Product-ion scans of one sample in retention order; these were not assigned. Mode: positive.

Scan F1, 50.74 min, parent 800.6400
dominant	184.069
major	757.651 185.033
minor	741.577 659.648 186.027 677.710
trace	782.711 740.646 414.338

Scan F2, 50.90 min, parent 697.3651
dominant	323.318 680.291
major	340.045 305.377
trace	679.003

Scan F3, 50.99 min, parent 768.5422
dominant	627.591
major	725.575 184.030
minor	709.586
trace	628.257

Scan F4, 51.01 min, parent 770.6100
dominant	629.589 184.014
minor	727.550 628.628 711.573 710.575 726.570 184.941
trace	630.292 627.622 504.377

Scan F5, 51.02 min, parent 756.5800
dominant	184.073
major	364.292 365.295 363.289
minor	146.982 393.295 394.298 95.086 573.479 295.319
trace	294.316 392.320 392.296 551.493 109.101 121.101

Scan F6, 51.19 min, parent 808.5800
dominant	184.015 749.566
major	625.570
minor	628.617 667.610 748.603 646.684 537.512
trace	790.691 391.278 639.696 549.609 750.692 535.521 390.352 653.603 185.015

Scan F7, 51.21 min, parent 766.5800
dominant	625.559 406.321 184.019
major	707.576 361.257
minor	748.614 378.287 389.300 392.293 526.369
trace	723.602

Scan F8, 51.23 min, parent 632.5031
dominant	503.375 615.495 559.245
major	614.685 447.141 502.738 265.212 577.422 293.313 341.296
minor	613.708 597.381 347.277 557.571 391.075 291.234 342.280 349.266 264.282 266.234 348.261 321.341 576.432 283.292 275.252 343.199 596.576 267.298

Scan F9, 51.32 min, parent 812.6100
dominant	184.042 627.612 752.629
major	753.600
minor	628.635 185.040 629.626 751.632
trace	605.693 794.765 725.591 714.724 207.930 671.640

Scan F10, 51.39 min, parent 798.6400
dominant	184.009 657.652
minor	739.625 656.658 755.636 184.933
trace	655.695

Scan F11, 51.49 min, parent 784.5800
dominant	184.002 725.551 724.558
major	643.618
minor	601.548 600.536 184.921
trace	723.566 629.644 599.555 741.523

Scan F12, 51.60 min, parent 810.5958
dominant	751.589 184.037
major	627.593
minor	750.615 625.552
trace	752.513 669.674 537.512 185.105 655.665

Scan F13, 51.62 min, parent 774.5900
dominant	184.021
major	731.565 633.584
minor	390.296 184.986
trace	385.280 756.615 186.008

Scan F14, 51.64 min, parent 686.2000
dominant	361.026 359.028
major	357.067 343.015 360.028 341.017 355.070 149.045 221.084 225.043 431.087 356.070 285.009 342.017 239.095 429.090
minor	287.006 223.079 299.062 91.057 167.055 402.983 281.051 226.042 286.010 227.039 430.089 222.085

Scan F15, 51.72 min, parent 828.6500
dominant	184.019
major	629.590 769.545
minor	768.560 785.581 643.700 810.672
trace	645.627 770.587 687.650 309.200 628.592 666.767

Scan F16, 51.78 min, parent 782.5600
dominant	723.559
major	184.033 599.579 641.652
minor	393.308 392.300 627.606 394.299
trace	390.333 764.640 724.293 391.330 602.648 389.330 722.683

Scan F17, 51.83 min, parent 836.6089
dominant	651.605 184.013
major	777.623 776.645
minor	653.631 565.563 563.603
trace	778.615 652.672 537.582 184.952 681.689 819.706 551.542

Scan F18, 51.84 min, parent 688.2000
dominant	431.110 433.107 432.123
major	430.135 357.066 429.133
minor	343.006 359.086 345.035 358.057 344.023 356.117 342.016 670.720 341.113 355.143 364.366 671.575
trace	655.344 449.170 669.739 632.551

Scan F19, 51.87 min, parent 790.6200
dominant	605.594
major	184.025
minor	649.547 185.027 731.536 747.625 186.005

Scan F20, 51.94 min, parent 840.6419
dominant	655.635 184.033
major	781.695
minor	782.679 185.010
trace	780.748 654.693 823.482 656.705 822.582 793.707 756.664

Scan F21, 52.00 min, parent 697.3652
dominant	323.310 680.230 641.508
major	340.008 305.281
minor	311.283 573.615 599.547 678.835
trace	585.521 551.615 680.916

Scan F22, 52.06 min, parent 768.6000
dominant	627.577
major	184.026 709.584
minor	725.570
trace	628.247

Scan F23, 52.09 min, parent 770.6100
dominant	184.018 629.595
major	711.587
minor	710.588 727.543 628.642 184.941 627.616
trace	630.269 504.383 753.643

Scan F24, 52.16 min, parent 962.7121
dominant	945.527 826.818
major	810.812 944.491 311.373 706.291 927.734 309.343 591.436 664.203 691.829
minor	688.588 661.586 577.538 804.159 353.326 827.799 689.654 802.973 602.601 692.948 615.587 681.493 477.344 603.712 797.754 855.737 746.773

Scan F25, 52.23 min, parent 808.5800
dominant	749.566 184.010
major	625.575
minor	667.644 537.544 628.670 748.728 419.425 750.635 639.607
trace	535.509 184.908 523.406 790.769 420.308 418.303 646.750 549.587 623.524

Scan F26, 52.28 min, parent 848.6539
dominant	184.046 707.656
major	788.639
minor	789.638 577.565 549.546 663.712 747.745
trace	575.576 831.832 551.543 538.511 526.366 576.728 665.660

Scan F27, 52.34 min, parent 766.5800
dominant	625.565 184.014
major	707.574 406.300
minor	378.260 361.264 748.679 526.344 723.546
trace	389.302 642.712 749.678

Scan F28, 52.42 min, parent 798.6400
dominant	184.023 657.632
major	739.577
minor	738.598 755.532
trace	185.018 459.250 740.591 460.343

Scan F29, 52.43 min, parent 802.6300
dominant	184.012 759.582
minor	661.702 760.566 679.588 414.285 184.972
trace	509.260 603.544 491.367 418.312

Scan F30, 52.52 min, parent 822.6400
dominant	184.027 763.637 681.643
minor	762.654 551.539 549.542 184.927 523.536
trace	526.443 639.651 764.452 577.693 637.617 554.418 550.536 804.732

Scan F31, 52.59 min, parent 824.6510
dominant	184.029
major	683.663 765.611
minor	764.653 824.649 184.921 551.551
trace	641.618

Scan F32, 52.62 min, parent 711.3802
dominant	337.305 694.266
major	339.968 319.322
minor	655.507 311.308 587.573 692.722 565.675
trace	586.613 564.645 599.492 475.379

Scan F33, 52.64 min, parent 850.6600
dominant	184.039
minor	577.601 185.021 709.692 551.533 651.604 791.644 782.728
trace	832.593 579.584 549.522 768.729

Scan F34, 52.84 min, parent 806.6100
dominant	392.304 446.333 415.320
major	788.662 421.337 665.630 183.998 361.271 420.322
minor	422.322 747.551 418.311 386.269 385.283 387.277 762.622
trace	389.287 294.280 446.997 787.713 535.502 607.610 538.307 390.283

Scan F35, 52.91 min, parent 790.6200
dominant	605.612
major	184.024 649.591
minor	185.029 731.574 747.648
trace	186.045

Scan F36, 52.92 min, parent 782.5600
dominant	641.640
major	723.556 184.032
minor	599.564 393.303 392.318
trace	390.309 394.294 642.316 724.212 391.312 764.734

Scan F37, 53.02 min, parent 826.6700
dominant	627.574 184.029
major	808.733 767.590 783.612 685.696
minor	185.002 766.664 784.617 646.752 641.700 628.248
trace	768.565 725.617 703.661 684.852 643.716 442.338 728.728 809.746

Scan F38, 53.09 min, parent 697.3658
dominant	641.517
major	323.307
minor	679.809 311.274 680.456 585.416 340.040
trace	573.625 305.381

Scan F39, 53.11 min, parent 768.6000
dominant	627.577
major	184.019 709.582
minor	392.296 725.544
trace	628.455 406.327 377.310 378.259 750.584

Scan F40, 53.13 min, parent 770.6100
dominant	711.576 184.012 629.609
minor	710.587 727.540
trace	628.758 712.253 565.594 185.001

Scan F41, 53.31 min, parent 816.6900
dominant	184.011
major	185.009
minor	798.760 797.769 757.576 186.016 631.605
trace	773.619

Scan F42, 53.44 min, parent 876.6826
dominant	184.010
major	577.570 603.606
minor	859.752 735.701 691.745 794.788 808.696 605.724
trace	184.946 817.761 564.473 575.569 745.807 740.678 690.618 775.740 693.782 858.434 791.793

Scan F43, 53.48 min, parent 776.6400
dominant	184.026
major	652.662 185.022
minor	392.297 186.031 385.285
trace	758.638 733.578

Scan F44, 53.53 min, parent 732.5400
dominant	591.595 184.010 393.295
major	394.290 392.278 714.595 340.258
minor	339.252 341.280 365.252
trace	364.271 366.252

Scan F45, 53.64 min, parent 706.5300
dominant	184.012
major	565.590
minor	393.292 394.302 688.630 392.285 184.935

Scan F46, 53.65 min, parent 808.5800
dominant	749.597 184.036 667.686 628.671 421.351
major	420.369 422.360 646.692 388.326 625.607 790.704
minor	387.305 447.401 389.315 789.748 748.661 537.617 446.389 630.718 448.392 666.688 184.914
trace	535.546 616.686 393.307 392.397 549.675 509.524

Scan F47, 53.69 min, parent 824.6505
dominant	184.018
minor	824.646 683.651 764.650 765.590
trace	551.556 538.528

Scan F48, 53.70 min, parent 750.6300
dominant	184.073
major	185.077
minor	186.078 125.000

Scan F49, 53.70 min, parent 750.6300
dominant	184.018
major	364.254 390.264 185.004 387.278 732.582
minor	392.273 186.022 361.297 609.555
trace	359.311 707.629 365.278 626.650

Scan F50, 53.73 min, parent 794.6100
dominant	184.045 653.630 735.606
minor	523.532 406.417
trace	526.387 776.665 639.638 611.612 521.530 734.539 549.601 652.836 378.269 751.613 185.059 389.353 614.679

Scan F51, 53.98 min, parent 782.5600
dominant	602.660 723.597
major	620.671 641.685 184.062
minor	421.366 599.602 604.678 420.381 590.677 764.719 422.378 390.330 264.280 393.361
trace	446.397 603.355 392.332 362.314 356.399

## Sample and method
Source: Homo sapiens
Acquired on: LTQ Orbitrap Velos
Preparation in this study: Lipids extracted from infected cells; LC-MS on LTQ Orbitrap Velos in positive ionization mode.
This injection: strain: 2B4; time: 12 h post-infection; dose: MOI 5; material: cells; treatment: mock infection; method: lipidomics, positive ionization, LTQ Orbitrap Velos
Title: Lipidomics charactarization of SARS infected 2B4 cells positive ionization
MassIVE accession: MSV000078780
